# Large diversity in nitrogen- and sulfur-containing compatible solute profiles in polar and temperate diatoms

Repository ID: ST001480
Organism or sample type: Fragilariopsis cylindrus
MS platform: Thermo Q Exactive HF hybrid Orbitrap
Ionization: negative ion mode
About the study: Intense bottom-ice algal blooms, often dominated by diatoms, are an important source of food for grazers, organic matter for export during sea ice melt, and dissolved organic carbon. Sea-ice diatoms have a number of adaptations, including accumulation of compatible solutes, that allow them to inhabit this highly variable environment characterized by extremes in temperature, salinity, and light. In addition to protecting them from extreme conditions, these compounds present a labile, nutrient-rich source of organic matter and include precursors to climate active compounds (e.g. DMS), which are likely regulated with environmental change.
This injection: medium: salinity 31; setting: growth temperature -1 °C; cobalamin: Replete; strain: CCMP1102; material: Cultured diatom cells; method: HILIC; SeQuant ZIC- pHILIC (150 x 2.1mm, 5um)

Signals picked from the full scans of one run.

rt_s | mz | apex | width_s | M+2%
1195 | 114.935 | 1.2e5 | 43 | -
1197 | 61.007 | 2.2e5 | 18 | -
1197 | 100.003 | 9.0e4 | 5 | -
1198 | 301.199 | 1.6e5 | 52 | -
1198 | 283.637 | 1.1e5 | 6 | -
1199 | 309.153 | 1.5e5 | 29 | -
1199 | 76.987 | 1.4e5 | 10 | -
1199 | 185.083 | 1.1e5 | 11 | -
1200 | 214.080 | 2.8e5 | 25 | -
1200 | 166.054 | 1.5e5 | 19 | -
1200 | 94.992 | 1.3e5 | 13 | -
1201 | 60.947 | 4.2e5 | 16 | -
1201 | 61.005 | 4.0e5 | 12 | -
1201 | 107.037 | 1.1e5 | 6 | -
1203 | 272.924 | 1.3e5 | 7 | -
1204 | 283.264 | 1.6e5 | 63 | -
1204 | 134.981 | 1.5e5 | 39 | -
1205 | 127.050 | 2.2e5 | 6 | -
1205 | 184.062 | 1.4e5 | 13 | -
1206 | 107.024 | 7.0e5 | 4 | -
1206 | 95.024 | 6.7e5 | 4 | -
1206 | 157.015 | 6.6e5 | 130 | -
1206 | 125.035 | 6.0e5 | 4 | -
1206 | 186.078 | 5.1e5 | 5 | -
1206 | 108.019 | 5.0e5 | 7 | -
1206 | 111.055 | 4.9e5 | 5 | -
1206 | 147.067 | 4.0e5 | 5 | -
1206 | 111.019 | 3.5e5 | 18 | -
1206 | 94.029 | 2.4e5 | 5 | -
1206 | 69.008 | 2.3e5 | 9 | -
1206 | 100.039 | 2.2e5 | 13 | -
1206 | 191.057 | 2.1e5 | 16 | -
1206 | 191.093 | 1.9e5 | 21 | -
1206 | 97.003 | 1.9e5 | 7 | -
1206 | 134.071 | 1.8e5 | 27 | -
1206 | 165.077 | 1.7e5 | 8 | -
1206 | 151.050 | 1.5e5 | 8 | -
1206 | 204.089 | 1.2e5 | 7 | -
1206 | 200.057 | 1.2e5 | 9 | -
1206 | 188.057 | 1.1e5 | 15 | -
1206 | 147.030 | 1.1e5 | 12 | -
1207 | 61.018 | 3.8e5 | 6 | -
1207 | 60.979 | 3.0e5 | 38 | -
1207 | 61.027 | 3.0e5 | 16 | -
1207 | 165.019 | 1.5e5 | 51 | -
1208 | 60.973 | 1.6e5 | 35 | -
1208 | 133.984 | 1.2e5 | 32 | -
1209 | 89.023 | 1.1e5 | 8 | -
1210 | 91.021 | 1.1e5 | 7 | -
1211 | 94.992 | 1.5e5 | 33 | -
1212 | 61.026 | 2.1e5 | 8 | -
1213 | 135.944 | 1.8e5 | 26 | -
1213 | 222.915 | 1.3e5 | 6 | -
1213 | 135.055 | 1.1e5 | 5 | -
1214 | 227.427 | 2.2e5 | 13 | -
1214 | 115.075 | 1.4e5 | 9 | -
1214 | 198.955 | 1.1e5 | 8 | -
1214 | 95.979 | 1.1e5 | 30 | -
1215 | 120.019 | 1.3e5 | 12 | -
1216 | 61.005 | 2.4e5 | 12 | -
1217 | 61.011 | 1.4e5 | 7 | -
1217 | 84.008 | 1.4e5 | 22 | -
1219 | 117.018 | 1.4e5 | 40 | -
1219 | 72.008 | 2.1e5 | 41 | -
1219 | 89.023 | 1.3e5 | 8 | -
1220 | 88.003 | 1.7e5 | 48 | -
1220 | 72.992 | 1.5e5 | 12 | -
1221 | 134.071 | 1.9e5 | 12 | -
1221 | 135.055 | 1.2e5 | 7 | -
1221 | 179.057 | 1.1e5 | 12 | -
1221 | 114.935 | 1.1e5 | 10 | -
1221 | 184.062 | 9.4e4 | 10 | -
1222 | 227.425 | 2.4e5 | 31 | -
1222 | 201.078 | 1.7e5 | 12 | -
1222 | 110.024 | 1.3e5 | 14 | -
1222 | 100.003 | 1.0e5 | 19 | -
1224 | 60.978 | 2.2e5 | 21 | -
1225 | 191.057 | 1.5e5 | 13 | -
1225 | 174.067 | 1.3e5 | 8 | -
1226 | 61.027 | 2.8e5 | 8 | -
1228 | 206.952 | 2.1e5 | 32 | -
1228 | 136.939 | 1.8e5 | 137 | -
1228 | 108.039 | 1.2e5 | 8 | -
1228 | 176.046 | 9.7e4 | 9 | -
1229 | 228.089 | 1.5e5 | 5 | -
1229 | 104.024 | 1.4e5 | 14 | -
1230 | 60.957 | 3.4e5 | 67 | -
1230 | 140.965 | 3.4e5 | 82 | -
1230 | 138.030 | 1.9e5 | 17 | -
1230 | 88.003 | 1.0e5 | 7 | -
1230 | 337.906 | 9.8e4 | 14 | -
1231 | 91.021 | 8.4e4 | 7 | -
1232 | 60.869 | 5.8e5 | 27 | -
1232 | 61.115 | 5.7e5 | 41 | -
1232 | 176.932 | 1.3e5 | 36 | -
1232 | 73.028 | 9.5e4 | 10 | -
1233 | 61.018 | 4.1e5 | 8 | -
1233 | 61.027 | 2.9e5 | 9 | -
1234 | 246.930 | 1.5e5 | 26 | -
1235 | 114.935 | 1.0e5 | 30 | -
1235 | 101.060 | 1.0e5 | 8 | -
1236 | 227.427 | 2.2e5 | 16 | -
1236 | 166.054 | 1.7e5 | 16 | -
1236 | 135.944 | 9.5e4 | 6 | -
1237 | 214.080 | 2.1e5 | 43 | -
1237 | 143.107 | 1.9e5 | 17 | -
1239 | 202.073 | 3.3e5 | 8 | -
1239 | 61.027 | 2.4e5 | 5 | -
1239 | 127.050 | 1.6e5 | 34 | -
1239 | 228.089 | 1.5e5 | 15 | -
1239 | 272.924 | 1.3e5 | 33 | -
1239 | 129.029 | 1.2e5 | 13 | -
1239 | 138.019 | 1.0e5 | 8 | -
1239 | 119.060 | 1.0e5 | 8 | -
1240 | 135.030 | 1.8e5 | 4 | -
1240 | 203.093 | 1.6e5 | 12 | -
1240 | 178.062 | 1.4e5 | 23 | -
1240 | 141.030 | 1.4e5 | 6 | -
1240 | 200.094 | 1.4e5 | 9 | -
1241 | 246.930 | 1.6e5 | 23 | -
1241 | 183.067 | 8.7e4 | 5 | -
1242 | 60.957 | 2.6e5 | 5 | -
1242 | 135.055 | 1.9e5 | 16 | -
1242 | 108.056 | 1.9e5 | 26 | -
1242 | 225.089 | 1.1e5 | 10 | -
1243 | 171.067 | 6.2e5 | 15 | -
1243 | 61.027 | 2.9e5 | 22 | -
1243 | 201.078 | 2.0e5 | 25 | -
1243 | 133.059 | 1.9e5 | 8 | -
1243 | 72.008 | 1.7e5 | 9 | -
1243 | 158.046 | 1.1e5 | 8 | -
1243 | 147.030 | 1.0e5 | 10 | -
1243 | 173.977 | 1.0e5 | 8 | -
1245 | 61.115 | 6.2e5 | 10 | -
1245 | 123.055 | 6.2e5 | 15 | -
1245 | 67.029 | 2.7e5 | 5 | -
1245 | 94.004 | 2.6e5 | 11 | -
1245 | 120.019 | 2.3e5 | 21 | -
1245 | 157.123 | 2.2e5 | 26 | -
1245 | 72.992 | 1.9e5 | 13 | -
1245 | 112.039 | 1.8e5 | 49 | -
1245 | 100.003 | 1.4e5 | 9 | -
1245 | 164.082 | 1.1e5 | 5 | -
1245 | 232.084 | 9.6e4 | 8 | -
1246 | 76.987 | 1.8e5 | 5 | -
1246 | 89.023 | 1.1e5 | 21 | -
1248 | 108.019 | 4.3e5 | 8 | -
1248 | 213.074 | 2.4e5 | 7 | -
1248 | 76.003 | 2.0e5 | 11 | -
1248 | 60.973 | 1.9e5 | 8 | -
1248 | 188.057 | 1.4e5 | 10 | -
1249 | 133.984 | 1.5e5 | 67 | -
1250 | 227.425 | 1.9e5 | 14 | -
1250 | 134.981 | 1.9e5 | 38 | -
1250 | 135.067 | 1.0e5 | 7 | -
1250 | 132.983 | 5.8e5 | 112 | -
1250 | 60.979 | 2.9e5 | 21 | -
1250 | 171.011 | 1.4e5 | 56 | -
1252 | 100.984 | 2.6e5 | 60 | -
1253 | 156.942 | 2.8e5 | 32 | -
1253 | 94.992 | 1.7e5 | 10 | -
1253 | 100.003 | 1.0e5 | 8 | -
1254 | 90.009 | 5.2e5 | 6 | -
1254 | 148.961 | 3.3e5 | 93 | -
1254 | 228.089 | 1.7e5 | 8 | -
1254 | 73.028 | 1.3e5 | 8 | -
1256 | 61.017 | 6.5e5 | 9 | -
1256 | 173.104 | 1.4e5 | 8 | -
1256 | 88.003 | 1.3e5 | 21 | -
1256 | 283.264 | 1.2e5 | 9 | -
1257 | 60.979 | 3.4e5 | 10 | -
1257 | 61.006 | 2.8e5 | 11 | -
1257 | 214.933 | 1.0e5 | 7 | -
1258 | 129.030 | 1.1e5 | 9 | -
1259 | 76.990 | 3.0e5 | 145 | -
1259 | 72.992 | 2.1e5 | 22 | -
1259 | 61.998 | 1.5e5 | 7 | -
1260 | 60.869 | 5.0e5 | 9 | -
1260 | 165.019 | 1.3e5 | 30 | -
1262 | 60.967 | 6.1e5 | 18 | -
1262 | 61.001 | 5.8e5 | 10 | -
1262 | 115.075 | 1.3e5 | 21 | -
1264 | 157.051 | 6.8e5 | 8 | -
1264 | 125.035 | 6.4e5 | 8 | -
1264 | 149.046 | 5.6e5 | 4 | -
1264 | 93.008 | 5.6e5 | 4 | -
1264 | 137.035 | 5.5e5 | 8 | -
1264 | 186.078 | 5.4e5 | 8 | -
1264 | 162.066 | 5.1e5 | 4 | -
1264 | 111.019 | 5.0e5 | 4 | -
1264 | 138.066 | 4.6e5 | 9 | -
1264 | 177.078 | 4.6e5 | 8 | -
1264 | 187.062 | 4.2e5 | 4 | -
1264 | 152.046 | 3.9e5 | 27 | -
1264 | 140.046 | 3.7e5 | 8 | -
1264 | 67.029 | 3.5e5 | 17 | -
1264 | 172.062 | 3.3e5 | 7 | -
1264 | 190.073 | 3.2e5 | 11 | -
1264 | 138.030 | 3.2e5 | 15 | -
1264 | 76.987 | 3.1e5 | 10 | -
1264 | 216.089 | 2.9e5 | 6 | -
1264 | 205.073 | 2.7e5 | 8 | -
1264 | 134.071 | 2.6e5 | 13 | -
1264 | 117.018 | 2.5e5 | 18 | -
1264 | 146.071 | 2.5e5 | 27 | -
1264 | 174.067 | 2.4e5 | 15 | -
1264 | 84.008 | 2.2e5 | 20 | -
1264 | 193.073 | 2.0e5 | 7 | -
1264 | 191.057 | 2.0e5 | 33 | -
1264 | 98.035 | 2.0e5 | 18 | -
1264 | 135.067 | 1.9e5 | 7 | -
1264 | 135.030 | 1.9e5 | 8 | -
1264 | 72.008 | 1.8e5 | 22 | -
1264 | 165.078 | 1.7e5 | 15 | -
1264 | 101.035 | 1.5e5 | 10 | -
1264 | 160.062 | 1.4e5 | 6 | -
1264 | 225.089 | 1.4e5 | 5 | -
1264 | 185.082 | 1.2e5 | 8 | -
1265 | 214.082 | 1.5e5 | 6 | -
1265 | 272.924 | 1.1e5 | 7 | -
1267 | 172.976 | 3.1e5 | 73 | -
1267 | 227.430 | 2.4e5 | 8 | -
1267 | 190.974 | 2.1e5 | 59 | -
1267 | 227.426 | 2.1e5 | 8 | -
1268 | 113.035 | 2.6e5 | 9 | -
1268 | 280.906 | 1.5e5 | 41 | -
1268 | 174.974 | 1.1e5 | 10 | -
1270 | 60.869 | 4.5e5 | 9 | -
1270 | 176.932 | 1.7e5 | 29 | -
1271 | 63.999 | 1.7e5 | 8 | -
1271 | 214.079 | 1.4e5 | 13 | -
1272 | 61.027 | 2.6e5 | 8 | -
1272 | 145.097 | 9.2e4 | 20 | -
1273 | 198.956 | 1.5e5 | 15 | -
1273 | 157.012 | 1.3e5 | 22 | -
1273 | 171.011 | 1.2e5 | 10 | -
1274 | 61.005 | 2.2e5 | 15 | -
1274 | 61.008 | 1.5e5 | 12 | -
1274 | 173.977 | 1.1e5 | 9 | -
1274 | 115.075 | 9.9e4 | 7 | -
1275 | 206.952 | 2.5e5 | 28 | -
1275 | 283.264 | 1.5e5 | 22 | -
1276 | 143.107 | 1.3e5 | 21 | -
1277 | 91.021 | 1.4e5 | 9 | -
1277 | 230.967 | 1.2e5 | 22 | -
1278 | 60.869 | 5.0e5 | 12 | -
1278 | 227.428 | 2.4e5 | 15 | -
1279 | 118.941 | 1.6e5 | 20 | -
1279 | 192.972 | 1.1e5 | 20 | -
1280 | 61.027 | 2.8e5 | 15 | -
1280 | 61.004 | 2.6e5 | 15 | -
1280 | 246.930 | 1.8e5 | 19 | -
1280 | 60.979 | 1.8e5 | 24 | -
1280 | 135.944 | 1.3e5 | 9 | -
1281 | 272.924 | 1.6e5 | 18 | -
1282 | 80.964 | 7.0e5 | 14 | -
1282 | 180.957 | 3.1e5 | 87 | -
1282 | 60.957 | 2.8e5 | 17 | -
1282 | 144.056 | 2.6e5 | 10 | -
1282 | 60.975 | 1.7e5 | 12 | -
1282 | 151.050 | 1.5e5 | 7 | -
1282 | 84.008 | 1.3e5 | 12 | -
1283 | 238.949 | 2.3e5 | 57 | -
1283 | 173.083 | 2.0e5 | 10 | -
1283 | 133.059 | 1.4e5 | 13 | -
1283 | 165.077 | 1.4e5 | 10 | -
1284 | 147.067 | 3.6e5 | 19 | -
1284 | 138.066 | 3.2e5 | 15 | -
1284 | 60.979 | 3.0e5 | 41 | -
1284 | 157.123 | 2.0e5 | 32 | -
1284 | 134.071 | 1.9e5 | 12 | -
1284 | 191.057 | 1.7e5 | 13 | -
1284 | 72.008 | 1.7e5 | 6 | -
1284 | 184.062 | 1.7e5 | 19 | -
1284 | 61.010 | 1.5e5 | 8 | -
1284 | 160.062 | 1.3e5 | 6 | -
1284 | 200.094 | 1.1e5 | 9 | -
1285 | 61.027 | 2.5e5 | 9 | -
1286 | 110.043 | 1.8e5 | 7 | -
1286 | 176.046 | 1.8e5 | 8 | -
1286 | 188.954 | 1.7e5 | 98 | -
1286 | 164.082 | 1.5e5 | 22 | -
1286 | 183.067 | 1.4e5 | 7 | -
1286 | 117.019 | 1.2e5 | 4 | -
1286 | 104.024 | 1.2e5 | 8 | -
1286 | 154.061 | 1.1e5 | 8 | -
1286 | 149.054 | 9.4e4 | 7 | -
1287 | 198.078 | 2.5e5 | 54 | -
1287 | 214.081 | 2.2e5 | 12 | -
1287 | 134.981 | 1.9e5 | 32 | -
1287 | 61.005 | 1.9e5 | 9 | -
1287 | 94.992 | 1.5e5 | 31 | -
1287 | 185.083 | 1.4e5 | 8 | -
1287 | 101.060 | 8.6e4 | 10 | -
1288 | 227.431 | 1.8e5 | 10 | -
1288 | 156.056 | 1.1e5 | 10 | -
1293 | 138.066 | 2.7e5 | 6 | -
1293 | 181.073 | 1.5e5 | 4 | -
1293 | 218.068 | 1.4e5 | 6 | -
1293 | 139.025 | 1.3e5 | 5 | -
1293 | 73.028 | 1.2e5 | 5 | -
1293 | 100.014 | 1.2e5 | 5 | -
1293 | 138.038 | 1.1e5 | 4 | -
1294 | 248.079 | 9.2e4 | 5 | -
